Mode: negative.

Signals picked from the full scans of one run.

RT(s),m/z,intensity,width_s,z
797,240.861,1.7e1,18,-
797,568.701,1.1e1,7,-
797,243.848,9.1e0,8,-
797,242.897,8.1e0,9,-
797,444.718,7.1e0,7,-
797,539.699,6.1e0,7,-
798,137.007,1.4e1,7,-
798,241.859,8.8e0,8,-
798,299.259,7.8e0,6,-
799,101.932,1.6e1,7,-
799,188.886,1.0e1,7,-
800,252.851,6.2e0,8,-
801,206.871,1.8e1,16,-
801,296.788,9.1e0,10,-
803,137.002,1.4e1,8,-
803,204.884,1.1e1,7,-
804,429.790,1.7e1,11,-
805,340.853,3.0e1,27,-
805,262.816,2.1e1,7,-
805,184.888,8.1e0,13,-
806,102.931,3.1e1,16,-
806,444.698,1.3e1,9,-
806,713.165,1.2e1,8,-
807,144.889,2.3e1,10,-
807,346.836,1.0e1,10,-
807,640.669,1.0e1,15,-
807,222.859,4.3e0,8,-
808,142.883,2.0e1,17,-
808,189.848,8.1e0,8,-
809,299.252,1.1e1,7,-
809,172.861,5.1e0,7,-
811,143.893,1.4e1,24,-
811,198.887,1.3e1,7,-
811,250.858,1.1e1,11,-
812,102.932,2.5e1,24,-
812,137.007,1.6e1,7,-
812,488.781,1.0e1,13,-
812,222.822,6.1e0,9,-
813,346.826,1.3e1,8,-
813,319.743,9.1e0,10,-
813,662.651,6.1e0,8,-
814,311.159,2.4e1,15,-
814,259.814,1.1e1,9,-
814,123.967,8.1e0,6,-
815,144.918,2.0e1,6,-
815,126.903,1.2e1,10,-
815,240.856,1.1e1,6,-
815,160.926,1.1e1,9,-
816,101.963,1.7e1,8,-
816,346.835,1.1e1,8,-
816,562.706,8.1e0,17,-
816,714.624,4.1e0,9,-
817,137.002,1.0e1,9,-
817,101.929,1.0e1,13,-
817,299.781,7.1e0,8,-
818,202.888,3.2e1,11,-
818,148.895,9.9e0,9,-
819,118.926,1.5e1,4,-
819,114.932,1.4e1,45,-
819,258.836,8.6e0,5,-
820,206.870,1.0e1,5,-
820,653.625,4.1e0,8,-
823,492.747,1.2e1,11,-
824,342.842,2.1e1,13,-
824,260.806,1.1e1,6,-
824,705.426,1.1e1,7,-
825,138.881,8.1e0,9,-
826,444.700,1.0e1,8,-
827,118.921,2.5e1,11,-
827,101.965,1.8e1,44,-
827,104.925,1.1e1,28,-
827,148.894,7.1e0,7,-
828,262.808,1.8e1,6,-
828,204.885,1.2e1,30,-
828,208.858,6.4e0,6,-
828,784.631,6.1e0,8,-
830,429.782,1.6e1,8,-
830,305.774,6.9e0,7,-
830,321.858,5.1e0,11,-
830,178.940,4.1e0,9,-
831,143.894,1.7e1,8,-
831,144.920,1.4e1,13,-
831,353.193,1.0e1,9,-
831,236.864,9.1e0,5,-
831,925.192,8.1e0,9,-
832,485.269,3.0e1,15,-
833,261.812,1.1e1,10,-
834,102.962,1.7e1,17,-
834,340.778,7.6e0,6,-
835,146.892,2.3e1,5,-
835,242.860,1.8e1,10,-
835,486.261,1.1e1,8,-
835,316.851,9.1e0,9,-
835,145.891,9.0e0,8,-
835,158.932,8.6e0,6,-
835,353.189,8.1e0,7,-
836,240.858,1.5e1,10,-
836,137.006,1.2e1,26,-
837,190.884,1.6e1,22,-
838,199.846,1.6e1,35,-
